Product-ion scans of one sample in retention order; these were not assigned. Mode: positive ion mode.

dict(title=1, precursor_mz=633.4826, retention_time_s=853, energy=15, peakList=[(633.4880,999),(264.2681,925),(337.2742,869),(618.6155,594),(335.2561,477),(265.2687,414),(97.1026,356),(617.5151,351),(87.0459,319),(227.2012,297),(633.4733,290),(266.2843,284),(268.2651,256),(339.2897,247),(450.3195,234),(93.0715,229),(575.5717,229),(494.7368,220),(286.3047,216),(379.3792,212),(337.2666,201),(161.1333,198),(254.2748,189),(349.2143,189),(473.1682,189),(618.5308,189),(291.2374,185),(546.9786,185)])

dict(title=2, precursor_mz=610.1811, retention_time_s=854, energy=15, peakList=[(355.0682,999),(266.9977,717),(281.0500,456),(221.0843,445),(356.0689,322),(400.9828,243),(357.0674,208),(267.9989,189),(147.0654,172),(610.1834,142),(222.0846,109),(326.9670,90),(282.0499,67),(250.9684,66),(207.0331,64),(268.9996,63),(73.0473,62),(268.9926,58),(402.9809,56),(428.8473,54),(327.9651,51),(265.0190,49),(415.0284,41),(248.9882,37),(514.2457,34),(283.0457,33),(350.1513,33),(401.9819,31)])

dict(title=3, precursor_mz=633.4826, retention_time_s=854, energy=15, peakList=[(264.2668,999),(337.2723,809),(633.4792,396),(265.2752,253),(339.2798,241),(599.4974,238),(125.0943,222),(268.3024,192),(124.9237,153),(339.2873,148),(390.2629,143),(289.9425,133),(266.2853,125),(368.3829,123),(618.6227,113),(373.1845,109),(372.1032,107),(608.1606,103),(245.2204,101),(535.3589,93),(333.1131,85),(538.4279,85),(617.4955,79),(282.2758,77),(253.1094,73),(265.2477,73),(499.0964,73),(105.0695,71)])

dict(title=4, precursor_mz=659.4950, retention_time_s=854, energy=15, peakList=[(495.2623,999),(659.5004,567),(551.3278,344),(607.3867,309),(439.2028,238),(313.2718,156),(515.3731,92),(137.0934,84),(276.9832,83),(383.1404,80),(295.1878,78),(81.0698,77),(481.2020,73),(227.2015,72),(239.1736,70),(337.2742,70),(412.7606,67),(250.1097,63),(249.1102,61),(315.0016,60),(383.1321,60),(371.1567,59),(546.2457,58),(327.0736,56),(642.1227,56),(389.2693,52),(643.5967,52),(228.2073,51)])

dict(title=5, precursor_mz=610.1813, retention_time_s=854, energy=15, peakList=[(355.0683,999),(266.9978,596),(221.0833,451),(356.0692,421),(281.0496,370),(400.9824,162),(610.1810,146),(357.0657,137),(267.9976,124),(147.0643,119),(282.0486,113),(73.0475,102),(222.0856,85),(149.0455,83),(268.9939,76),(415.0341,54),(250.9659,48),(402.9778,46),(283.0437,43),(416.0317,39),(327.9654,37),(527.6816,37),(285.0061,36),(269.9946,33),(326.9647,31),(357.0761,27),(358.0709,27),(70.8992,25)])

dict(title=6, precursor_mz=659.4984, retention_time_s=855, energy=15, peakList=[(495.2649,999),(551.3234,579),(659.4967,474),(327.0727,277),(617.4564,176),(228.2047,176),(607.3901,172),(383.1368,133),(644.5514,123),(439.2108,114),(313.2732,114),(227.1994,97),(302.9603,95),(398.8708,81),(439.1966,76),(459.1230,74),(138.9847,73),(619.7612,73),(339.2856,72),(463.9829,70),(607.3766,68),(299.7666,67),(626.5095,63),(450.0183,58),(337.2718,57),(496.3000,56),(559.3595,55),(600.4686,55)])

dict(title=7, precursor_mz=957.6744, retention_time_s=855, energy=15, peakList=[(957.6716,999),(593.0214,33),(577.8601,22),(451.1522,20),(925.0961,16),(633.6438,15),(781.3840,14),(665.9567,14),(910.1757,13),(586.7468,13),(161.1320,13),(631.4999,13),(743.0126,13),(846.3031,13),(293.2107,13),(348.7824,12),(474.3231,12),(559.1959,12),(937.7189,12),(71.0839,12),(671.4827,12),(282.2148,11),(291.2001,11),(565.9072,11),(815.5109,11),(660.4539,11),(703.4734,11),(736.4802,11)])

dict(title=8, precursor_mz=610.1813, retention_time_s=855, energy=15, peakList=[(355.0684,999),(266.9979,626),(356.0695,444),(221.0833,427),(281.0502,329),(147.0655,256),(610.1798,241),(400.9832,238),(282.0518,129),(326.9645,121),(283.0467,109),(73.0467,106),(357.0625,93),(268.9922,81),(358.0668,75),(401.9799,73),(402.9769,73),(222.0853,70),(265.0167,69),(357.0728,64),(415.0359,59),(207.0306,55),(327.9691,49),(285.0096,42),(489.0512,41),(248.9851,37),(384.9503,37),(148.0658,37)])

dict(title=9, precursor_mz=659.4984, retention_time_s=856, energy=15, peakList=[(495.2617,999),(607.3851,691),(659.4985,670),(439.2046,613),(551.3209,613),(439.1937,352),(383.1401,319),(551.3331,221),(314.2798,214),(643.5483,179),(327.0762,175),(525.3254,168),(249.1103,146),(353.9085,130),(147.1149,121),(364.2930,118),(391.2723,107),(617.4567,107),(467.3693,96),(618.4589,93),(491.5249,84),(293.2146,82),(481.2102,82),(313.2738,78),(644.5451,75),(108.9775,70),(137.0958,70),(227.1981,70)])

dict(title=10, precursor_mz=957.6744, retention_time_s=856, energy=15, peakList=[(957.6721,999),(629.4763,19),(643.4483,18),(671.3921,18),(679.4461,18),(315.2374,17),(801.8407,17),(941.7449,17),(245.1444,16),(893.6390,16),(856.5719,16),(955.6491,16),(457.2802,15),(311.2957,15),(329.2113,15),(943.7322,15),(788.5059,14),(901.5274,14),(851.6971,14),(761.9526,13),(923.6927,13),(701.2518,13),(918.9389,13),(252.2676,13),(424.9135,12),(630.0014,12),(699.4906,12),(879.4094,12)])

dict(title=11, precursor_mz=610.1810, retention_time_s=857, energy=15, peakList=[(355.0690,999),(266.9974,587),(221.0841,451),(281.0497,426),(356.0689,328),(357.0670,288),(147.0654,178),(267.9976,164),(73.0463,153),(400.9875,141),(610.1804,131),(356.0764,119),(402.9827,102),(283.0475,92),(222.0878,85),(400.9799,75),(207.0328,68),(401.9814,59),(222.0813,57),(326.9623,57),(415.0354,56),(148.0656,55),(250.9679,53),(265.0198,53),(358.0651,46),(268.9952,46),(282.0506,45),(417.0366,43)])

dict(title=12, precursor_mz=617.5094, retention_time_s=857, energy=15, peakList=[(264.2673,999),(617.5092,380),(265.2691,154),(282.2776,148),(249.1063,64),(250.2518,61),(252.2654,49),(600.6060,43),(252.2724,29),(445.2162,27),(282.2891,25),(250.2469,25),(161.1366,23),(588.6016,22),(283.2810,21)])

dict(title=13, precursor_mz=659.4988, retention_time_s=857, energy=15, peakList=[(659.4944,999),(495.2604,906),(607.3901,643),(551.3247,393),(439.2016,379),(363.2878,250),(343.3417,236),(295.1844,234),(348.0072,234),(645.6194,230),(618.4548,205),(607.3674,170),(127.8675,156),(607.4029,153),(421.1556,145),(196.7809,141),(258.1832,141),(621.5259,138),(608.3611,127),(437.6543,121),(315.2801,118),(313.2707,116),(205.1922,112),(526.4726,112),(278.2800,109),(214.8778,105),(327.0822,105),(341.2997,105)])

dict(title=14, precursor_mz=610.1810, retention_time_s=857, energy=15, peakList=[(355.0686,999),(266.9981,520),(356.0687,334),(221.0833,319),(281.0500,278),(400.9828,245),(267.9985,185),(147.0662,184),(357.0680,133),(415.0348,117),(268.9963,114),(326.9634,110),(250.9678,106),(222.0835,104),(73.0470,100),(610.1835,96),(401.9882,93),(282.0512,79),(265.0199,66),(402.9846,51),(384.9532,45),(149.0445,39),(248.9864,35),(268.0062,33),(148.0675,33),(283.0484,33),(299.0627,29),(416.0295,27)])

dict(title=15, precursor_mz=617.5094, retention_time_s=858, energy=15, peakList=[(264.2674,999),(617.5106,427),(265.2710,160),(250.2513,97),(252.2672,66),(249.1061,64),(282.2738,62),(249.1117,52),(282.2823,47),(251.2549,36),(588.6084,36),(600.6025,33),(123.1179,27),(266.2756,24),(361.2759,22),(354.3699,22)])

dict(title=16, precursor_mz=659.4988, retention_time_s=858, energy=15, peakList=[(495.2619,999),(659.4927,596),(383.1421,571),(439.1997,449),(607.3905,441),(551.3239,213),(313.2716,171),(303.9692,171),(314.2766,159),(458.1798,133),(136.0742,127),(655.8285,125),(123.0810,113),(295.1903,113),(617.4431,111),(541.2645,107),(227.2030,105),(391.2608,105),(337.2764,102),(383.4703,101),(417.1256,99),(462.3274,97),(441.0224,94),(313.2805,94),(477.3589,90),(611.9866,90),(149.9554,86),(471.4388,84)])

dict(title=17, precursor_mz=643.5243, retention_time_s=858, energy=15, peakList=[(643.5236,999),(264.2695,62),(601.4881,42),(339.2834,33),(600.4743,28),(602.4841,28),(463.1266,25),(83.0859,21),(92.0600,20),(606.1760,18),(540.1909,18),(230.2731,17),(546.7264,17),(287.2278,16),(380.8860,16),(105.0679,16),(187.1464,15),(488.9677,15),(193.1254,14),(584.8842,13),(137.0116,13),(439.1868,13),(108.0897,12),(533.4771,12),(600.9065,12),(602.5330,12),(386.0001,11),(622.0123,11)])

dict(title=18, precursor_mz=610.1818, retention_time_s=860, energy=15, peakList=[(355.0683,999),(221.0837,542),(266.9983,391),(281.0500,382),(400.9818,240),(147.0653,219),(356.0659,188),(357.0671,177),(610.1823,176),(268.9946,160),(267.9989,135),(356.0747,130),(222.0857,121),(179.0361,98),(73.0467,96),(282.0511,86),(577.6342,83),(283.0496,77),(510.8094,76),(326.9622,75),(402.9795,74),(317.1514,69),(401.9784,68),(372.4237,63),(416.0364,60),(328.9629,57),(415.0384,56),(593.2981,51)])

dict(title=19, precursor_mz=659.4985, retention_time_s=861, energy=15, peakList=[(495.2644,999),(659.4965,844),(439.2000,702),(383.1394,443),(327.0787,426),(295.1889,364),(607.3854,287),(460.2578,205),(227.2053,203),(227.1987,202),(135.0812,188),(517.6516,179),(249.1061,176),(643.0381,157),(495.2498,155),(269.2477,152),(607.3987,151),(109.0644,143),(216.2724,126),(280.2600,126),(551.3322,126),(134.1056,119),(619.5179,119),(233.9798,117),(168.8679,112),(294.2152,112),(495.3444,112),(551.3174,112)])

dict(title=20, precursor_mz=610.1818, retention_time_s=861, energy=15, peakList=[(355.0683,999),(266.9987,559),(221.0845,521),(281.0497,375),(357.0666,257),(356.0695,191),(267.9978,153),(610.1871,140),(400.9814,133),(283.0477,127),(610.1734,126),(282.0484,111),(282.0547,106),(326.9651,103),(222.0852,102),(265.0190,101),(73.0468,88),(400.9910,86),(147.0638,84),(250.9669,81),(401.9791,79),(512.1212,76),(356.0609,70),(268.9958,58),(489.0616,56),(385.9562,42),(563.4141,41),(437.1651,39)])

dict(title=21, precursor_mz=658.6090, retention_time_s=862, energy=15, peakList=[(658.6085,999),(361.0300,87),(220.7839,85),(194.1796,80),(299.2071,72),(51.0750,64),(156.0639,64),(471.4932,63),(408.9842,62),(331.9122,62),(352.2031,56),(374.9624,52),(57.0100,51),(442.2855,51),(212.0626,51),(239.0829,50),(315.8237,50),(497.5508,48),(134.1270,47),(81.0151,47),(70.9408,47),(267.0930,46),(578.9311,45),(525.4866,45),(82.9743,45),(413.1444,44),(117.9093,42),(221.2583,41)])

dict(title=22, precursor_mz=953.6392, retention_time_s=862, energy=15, peakList=[(953.6405,999),(932.7794,88),(941.9235,85),(949.4548,82),(939.4884,71),(846.5942,65),(950.7751,61),(950.4974,57),(916.4787,54),(717.4301,51),(918.9955,50),(931.3184,49),(940.0652,48),(949.6902,48),(241.0847,48),(919.6739,47),(939.9041,42),(946.3717,41),(913.0993,40),(939.6316,36),(950.8416,36),(897.0278,36),(949.9258,35),(773.9718,32),(890.0080,31)])

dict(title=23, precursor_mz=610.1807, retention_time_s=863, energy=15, peakList=[(355.0688,999),(221.0847,791),(266.9990,687),(281.0504,509),(356.0692,475),(267.9988,416),(357.0677,279),(73.0467,271),(282.0497,258),(147.0650,194),(400.9798,187),(401.9866,161),(326.9673,149),(223.0814,119),(610.1843,101),(358.0716,101),(610.1735,97),(415.0351,94),(278.9681,93),(334.3447,78),(283.0482,76),(222.0810,69),(250.9674,68),(222.0874,66),(181.0543,61),(207.0322,59),(402.9877,52),(305.7849,52)])

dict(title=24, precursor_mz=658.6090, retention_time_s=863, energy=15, peakList=[(658.6086,999),(531.7305,42),(648.0797,37),(483.5532,34),(227.2012,29),(314.2736,23),(368.3899,19),(542.2432,19),(387.0228,18),(656.1494,18),(289.1773,17),(264.2692,17),(443.1409,17),(591.1742,15),(619.4529,15),(385.2701,15),(458.9967,15),(129.0565,14),(363.2859,14),(185.1366,14),(463.2299,13),(617.4545,13),(641.3036,13),(650.9084,13),(618.4575,13),(235.0999,12),(637.5956,12),(142.1348,12)])

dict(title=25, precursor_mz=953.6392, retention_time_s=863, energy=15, peakList=[(953.6442,999),(932.5124,131),(885.2390,124),(952.1312,101),(942.4160,94),(950.8856,94),(941.8396,91),(951.9031,90),(924.3445,88),(951.9589,82),(947.1849,81),(129.1013,80),(951.4219,78),(913.1835,75),(933.8718,72),(945.9647,68),(933.0629,66),(940.7023,65),(922.0614,65),(941.0523,64),(890.5123,61),(931.9512,60),(215.1396,56),(864.3250,56),(943.4767,52),(950.2222,50)])

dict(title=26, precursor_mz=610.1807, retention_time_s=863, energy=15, peakList=[(355.0689,999),(266.9987,563),(356.0696,419),(281.0505,406),(221.0832,346),(357.0651,226),(147.0643,194),(282.0502,169),(281.0437,164),(610.1837,140),(268.9977,133),(283.0476,127),(267.9987,116),(326.9644,100),(415.0364,89),(402.9787,80),(222.0851,76),(400.9773,75),(400.9877,72),(610.1756,65),(250.9724,60),(358.0705,57),(149.0455,56),(73.0475,50),(313.2731,49),(399.0194,48),(417.0323,45),(401.9765,42)])

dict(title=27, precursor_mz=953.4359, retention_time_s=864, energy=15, peakList=[(933.1372,999),(948.3430,823),(70.0307,691),(824.9910,664),(953.4350,645),(942.4177,618),(210.8630,576),(948.5483,558),(112.8785,552),(937.9151,550),(890.9992,547),(893.8476,529),(941.7590,512),(946.2686,512),(949.7169,512),(950.6669,504),(717.4230,500),(951.0443,475),(950.5057,467),(797.9667,465),(920.6733,454),(129.1013,452),(197.0999,452),(903.8105,452),(951.0207,444),(893.4589,436),(917.6318,429),(942.5671,424)])

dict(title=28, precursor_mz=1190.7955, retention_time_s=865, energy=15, peakList=[(1188.9515,999),(1184.9185,895),(890.0134,547),(1187.0955,541),(992.0188,539),(1173.8702,523),(998.0594,496),(1183.2104,491),(1188.6533,427),(1048.5861,417),(1188.6085,416),(1187.1993,415),(1188.5463,406),(1190.8019,402),(1173.0356,397),(1148.8579,388),(1188.0504,387),(1169.1595,376),(1172.7350,373),(1184.2990,370),(1048.0811,353),(1186.6073,340),(1185.9757,323),(1181.3173,322),(1186.5771,317),(1180.1597,314),(1188.4310,305)])

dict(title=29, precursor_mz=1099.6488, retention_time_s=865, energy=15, peakList=[(1092.7468,999),(1096.5873,737),(1099.6420,732),(1097.1456,699),(1097.6519,642),(972.3127,618),(1085.4900,588),(1097.0343,578),(1070.2573,527),(1025.1512,514),(1086.7600,506),(1048.5759,504),(631.4081,492),(1095.7415,480),(1097.0691,464),(1086.7385,461),(1096.2898,449),(1097.5870,446),(1096.3712,420),(1082.9529,417),(1093.6637,417),(890.0142,414),(1076.0244,413)])

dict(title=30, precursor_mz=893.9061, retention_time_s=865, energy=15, peakList=[(893.9065,999),(717.4281,791),(891.8088,571),(881.8032,497),(892.0379,496),(892.0037,477),(129.1011,474),(891.5847,471),(891.8475,453),(869.4346,427),(865.0771,410),(879.3860,396),(824.9905,377),(843.0405,374),(866.4555,367),(891.8983,359),(882.0240,352),(889.6500,349),(869.9919,347),(631.4105,330),(574.8621,313),(717.9301,307),(824.4920,288),(858.7149,275),(867.9883,275)])

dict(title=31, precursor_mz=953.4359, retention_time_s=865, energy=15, peakList=[(953.4427,999),(950.9487,390),(824.4959,386),(948.7161,362),(824.9958,330),(951.8894,262),(908.9343,250),(951.7381,247),(927.9860,246),(941.6929,242),(717.4267,239),(946.7759,230),(939.8879,228),(950.4091,228),(889.8813,225),(941.2897,214),(129.1020,203),(732.9631,203),(940.1401,201),(951.7136,201),(892.2704,200),(951.1593,200)])

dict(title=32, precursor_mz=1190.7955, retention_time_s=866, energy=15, peakList=[(1190.7816,999),(1187.5046,982),(1189.1216,929),(1189.1942,913),(1188.6270,706),(1118.8859,662),(997.9130,614),(1104.6371,603),(1187.9551,596),(1182.1426,587),(1188.6981,574),(1187.6633,545),(1183.2991,541),(1156.4880,538),(1011.4776,523),(1048.0797,513),(1021.5381,484),(1179.9275,473),(1170.4725,462),(998.2379,454),(1070.0703,452),(890.5112,434)])

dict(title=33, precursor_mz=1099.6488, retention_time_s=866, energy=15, peakList=[(1099.6554,999),(1097.6832,556),(824.4946,448),(1085.2946,433),(1086.5856,361),(1095.6523,353),(1097.3812,348),(1092.9703,345),(631.9122,323),(890.5114,318),(890.0172,282),(1096.1432,278),(1016.8616,265),(1096.6156,260),(1097.5857,260),(1097.5483,259),(1084.8784,257)])

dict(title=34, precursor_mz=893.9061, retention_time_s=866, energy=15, peakList=[(893.9077,999),(717.4285,940),(824.4996,794),(891.8375,794),(825.0007,767),(717.9272,759),(129.1026,679),(892.4007,657),(891.1833,594),(891.6107,562),(885.6236,538),(120.0806,513),(882.2736,507),(866.6174,491),(864.4479,461),(892.0923,450),(699.3899,448),(890.3697,447),(875.4349,446),(84.0810,427),(824.4848,426),(890.0986,423),(892.3398,411),(882.8926,407),(867.6190,396),(884.7892,378)])

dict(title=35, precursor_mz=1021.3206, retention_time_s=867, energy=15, peakList=[(1021.3212,999),(1019.8094,159),(1019.1684,155),(717.4286,153),(824.9972,131),(1003.6758,114),(824.4915,110),(1019.3270,101),(1009.0418,100),(129.1031,98),(1019.5391,90),(118.9938,83),(890.5181,83),(999.9986,82),(890.0171,78),(717.9285,78),(1007.3427,77),(773.9734,73)])

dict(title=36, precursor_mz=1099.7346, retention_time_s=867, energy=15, peakList=[(1099.7255,999),(1086.5511,92),(1041.5444,82),(824.4943,77),(1098.0574,74),(1094.8678,73),(1096.6210,67),(717.9311,66),(1048.0868,65),(1095.8284,58),(1096.8209,57),(1097.9867,54),(1049.0891,54),(1096.5715,54),(1097.1001,54),(1052.4369,53),(824.9970,50),(774.4742,50)])

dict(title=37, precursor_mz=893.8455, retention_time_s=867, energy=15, peakList=[(893.8409,999),(824.9966,928),(824.4963,775),(890.5311,692),(717.4299,669),(717.9319,666),(890.5609,662),(129.1025,581),(891.9788,578),(854.8865,573),(880.5268,505),(893.8558,470),(876.1077,437),(882.1651,399),(887.2827,395),(891.9567,380),(883.2659,364),(870.7229,354),(888.5559,348),(883.1536,339),(877.8940,338),(891.7231,327),(84.0806,324),(773.9769,324)])

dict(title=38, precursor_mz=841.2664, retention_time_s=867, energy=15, peakList=[(129.1030,999),(84.0802,853),(794.2286,727),(717.4265,660),(824.9932,580),(841.2612,569),(717.9261,536),(832.7288,471),(839.1526,470),(839.4415,442),(86.0966,430),(627.6941,420),(693.7150,420),(831.3683,412),(823.3574,404),(824.4868,385),(660.0394,377),(136.0753,364),(688.9150,344),(825.4989,338),(828.4443,337),(829.3997,329),(839.3585,329),(621.3528,323),(823.6879,319),(838.2918,318),(836.7075,317),(574.8599,314)])

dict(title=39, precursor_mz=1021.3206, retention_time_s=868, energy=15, peakList=[(1021.3190,999),(824.4939,179),(717.9298,173),(129.1019,162),(1019.2540,147),(1018.8251,131),(1015.1302,125),(824.9858,125),(1019.1165,124),(998.0813,124),(1019.7084,120),(1019.0349,116),(1008.3264,101),(717.4244,98),(773.9676,97),(1010.8074,94),(825.4991,92),(825.0021,92),(1019.5267,90),(890.5063,89)])

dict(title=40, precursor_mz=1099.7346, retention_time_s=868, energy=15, peakList=[(1099.7264,999),(717.4277,119),(1097.2617,117),(824.4911,114),(825.0015,104),(1095.6406,100),(1048.0835,94),(631.4064,89),(1097.7836,73),(1098.1654,70),(1021.4841,67),(825.4966,67),(1095.4161,67),(1094.4912,65),(998.5583,64),(1097.7533,64),(1096.4783,63),(1092.3617,63),(1095.9839,63),(1094.2772,58)])

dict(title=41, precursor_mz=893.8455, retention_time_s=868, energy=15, peakList=[(129.1020,999),(717.4280,673),(824.9964,601),(788.2905,587),(893.8432,577),(717.9329,552),(892.0881,498),(699.3890,478),(773.9749,462),(889.8738,443),(120.0801,429),(891.7215,397),(890.6559,389),(84.0804,382),(631.4026,379),(888.1252,377),(891.2114,354),(825.4949,337),(890.5000,325),(574.8668,300)])

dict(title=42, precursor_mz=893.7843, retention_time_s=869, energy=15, peakList=[(129.1017,999),(881.3365,652),(824.4910,632),(824.9917,573),(891.7117,514),(120.0808,498),(891.8585,471),(717.4323,462),(717.9287,460),(84.0804,435),(699.0573,425),(342.1293,411),(872.2383,405),(86.0959,373),(741.9980,368),(631.4066,350),(809.9449,335),(825.4941,330),(881.2738,324),(699.3882,294),(195.9198,287),(890.5159,283),(889.4713,282),(717.4178,279),(858.8114,268),(718.4293,265),(107.0451,263),(863.8895,263)])

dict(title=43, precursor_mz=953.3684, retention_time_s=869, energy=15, peakList=[(953.3673,999),(824.4971,249),(717.9294,183),(951.7114,178),(824.9947,164),(773.9758,142),(129.1022,128),(717.4336,128),(951.1313,123),(942.1612,116),(890.5128,111),(120.0802,107),(951.2321,104),(941.7031,104),(925.4183,102),(825.4956,99),(84.0807,98),(951.7601,97),(942.0867,95),(930.7123,94),(942.3735,94)])

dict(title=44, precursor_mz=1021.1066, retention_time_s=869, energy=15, peakList=[(1021.1057,999),(824.9919,440),(824.4935,424),(717.9312,375),(825.4969,290),(1019.2564,278),(717.4307,263),(1016.5530,260),(1014.0577,251),(997.5535,245),(1017.3875,226),(129.1023,223),(890.5157,207),(774.4722,196),(1019.0947,192),(86.0963,188),(1018.8193,186),(631.4059,179),(1017.8201,172),(1019.3230,172),(1017.9584,171),(1014.4584,170)])

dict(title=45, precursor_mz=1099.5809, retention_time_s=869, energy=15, peakList=[(1099.5760,999),(1048.5859,400),(1097.6364,384),(890.5085,383),(890.0103,360),(824.9993,357),(1079.4023,353),(824.4903,309),(631.4050,271),(1045.2382,251),(718.4290,251),(1095.0896,245),(1058.5774,241),(1085.3486,225),(1049.0767,223),(717.9285,217),(1039.5802,216)])

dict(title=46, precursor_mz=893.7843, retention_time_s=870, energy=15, peakList=[(717.4261,999),(129.1023,959),(890.0057,932),(824.4952,887),(824.9966,827),(873.3544,719),(891.7838,683),(84.0809,670),(120.0815,618),(86.0964,605),(717.9290,604),(882.9656,603),(893.7847,589),(888.1543,578),(877.3032,555),(890.5222,527),(878.0584,495),(574.8616,469),(891.5845,463),(342.1281,459),(882.8193,454),(891.9004,436),(890.0576,434),(883.3442,430)])

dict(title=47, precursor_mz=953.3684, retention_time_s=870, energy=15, peakList=[(953.3674,999),(717.4278,276),(824.9924,259),(824.4904,242),(129.1018,210),(717.9330,208),(950.3331,165),(941.0298,157),(825.4951,156),(942.2388,149),(941.5519,145),(890.5129,145),(950.6475,144),(938.2758,141),(84.0812,141),(933.0731,132),(631.4078,123),(932.8486,120),(86.0960,117),(774.4734,117),(942.0387,115),(120.0805,114)])

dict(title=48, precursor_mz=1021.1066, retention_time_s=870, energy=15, peakList=[(1021.1099,999),(1017.1849,792),(824.4940,705),(955.4982,573),(129.1024,540),(890.5165,522),(717.4302,508),(1009.1072,476),(825.0029,448),(1018.6641,418),(1004.4437,411),(120.0809,403),(773.9748,402),(1012.2486,399),(1004.5961,399),(825.5037,381),(774.4714,381),(86.0969,346),(824.9852,332),(1018.7834,323),(1017.4772,322)])

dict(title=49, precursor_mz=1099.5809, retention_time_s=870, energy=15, peakList=[(1099.5802,999),(824.4936,563),(1097.9760,482),(717.9219,402),(717.4297,401),(1097.9515,379),(1048.5880,376),(631.4000,373),(1094.3971,343),(1097.3412,341),(824.9982,341),(1085.6635,312),(1096.4517,309),(1093.5510,302),(890.0191,301),(1060.4249,296),(1095.6213,290),(86.0967,286),(1048.0887,283),(1021.3976,275),(1095.9470,267),(1097.5076,264)])

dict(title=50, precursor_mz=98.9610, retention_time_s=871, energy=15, peakList=[(53.9831,999),(64.0393,766),(56.9238,680),(69.9027,609),(52.9165,577),(71.0804,546),(56.9947,537),(76.1108,535),(82.9265,487),(93.9201,456),(70.0237,438),(62.9801,415),(61.9307,401),(70.9356,401),(71.9845,395),(95.8681,377),(62.9557,370),(84.9384,363),(97.1161,363),(62.9453,361),(92.8884,361),(57.9541,359),(83.8698,340),(52.9966,336),(80.0677,334),(52.0336,329),(67.8892,322),(54.0670,320)])

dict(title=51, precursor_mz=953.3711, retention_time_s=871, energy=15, peakList=[(953.3624,999),(824.4958,860),(951.5451,706),(941.9631,702),(951.1693,679),(824.9952,627),(717.4261,617),(129.1016,544),(953.3748,541),(717.9269,528),(890.5181,477),(941.4119,456),(951.7123,443),(941.9231,442),(950.4286,441),(890.0156,411),(951.2263,399),(941.5371,391)])

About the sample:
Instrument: Waters SYNAPT G2-S
